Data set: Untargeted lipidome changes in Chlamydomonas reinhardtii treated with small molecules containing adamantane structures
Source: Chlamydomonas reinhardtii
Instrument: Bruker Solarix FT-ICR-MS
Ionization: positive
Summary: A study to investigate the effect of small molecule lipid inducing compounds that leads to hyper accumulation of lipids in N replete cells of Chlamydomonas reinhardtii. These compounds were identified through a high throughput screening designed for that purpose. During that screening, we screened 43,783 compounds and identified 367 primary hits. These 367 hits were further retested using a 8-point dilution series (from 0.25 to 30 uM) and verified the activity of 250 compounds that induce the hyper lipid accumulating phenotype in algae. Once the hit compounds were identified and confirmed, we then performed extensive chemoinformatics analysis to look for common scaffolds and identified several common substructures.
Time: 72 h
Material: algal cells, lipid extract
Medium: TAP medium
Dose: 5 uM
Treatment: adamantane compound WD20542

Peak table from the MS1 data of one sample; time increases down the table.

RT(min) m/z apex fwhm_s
24.73 871.855 4.1e6 9
24.73 922.603 2.1e6 11
24.73 174.307 1.9e6 19
24.74 290.835 5.7e6 25
24.74 435.714 4.4e6 5
24.74 1465.967 3.9e6 5
24.74 387.286 3.1e6 13
24.74 290.492 2.7e6 11
24.75 1489.975 5.4e6 7
24.75 174.327 2.6e6 19
24.75 1487.951 2.5e6 5
24.77 217.909 5.5e6 9
24.77 887.548 3.4e6 8
24.77 904.529 2.8e6 13
24.78 904.590 4.0e6 13
24.79 580.979 2.5e6 15
24.79 1560.975 1.9e6 18
24.80 875.534 2.9e6 25
24.80 904.623 2.0e6 10
24.80 218.154 2.0e6 22
24.81 872.056 8.0e6 22
24.81 581.508 2.4e6 17
24.82 174.321 7.6e6 3
24.82 871.829 5.4e6 6
24.82 1940.482 4.6e6 40
24.82 435.498 3.7e6 15
24.82 436.794 2.3e6 23
24.82 873.712 1.9e6 29
24.83 870.830 4.0e6 15
24.83 580.677 4.0e6 15
24.83 645.959 2.7e6 3
24.83 1511.986 2.7e6 16
24.83 580.703 2.6e6 21
24.83 580.610 2.5e6 17
24.83 218.385 2.2e6 26
24.84 1743.577 7.6e6 10
24.84 1744.347 3.6e6 19
24.84 580.646 2.5e6 15
24.84 929.506 2.0e6 26
24.84 218.390 2.0e6 23
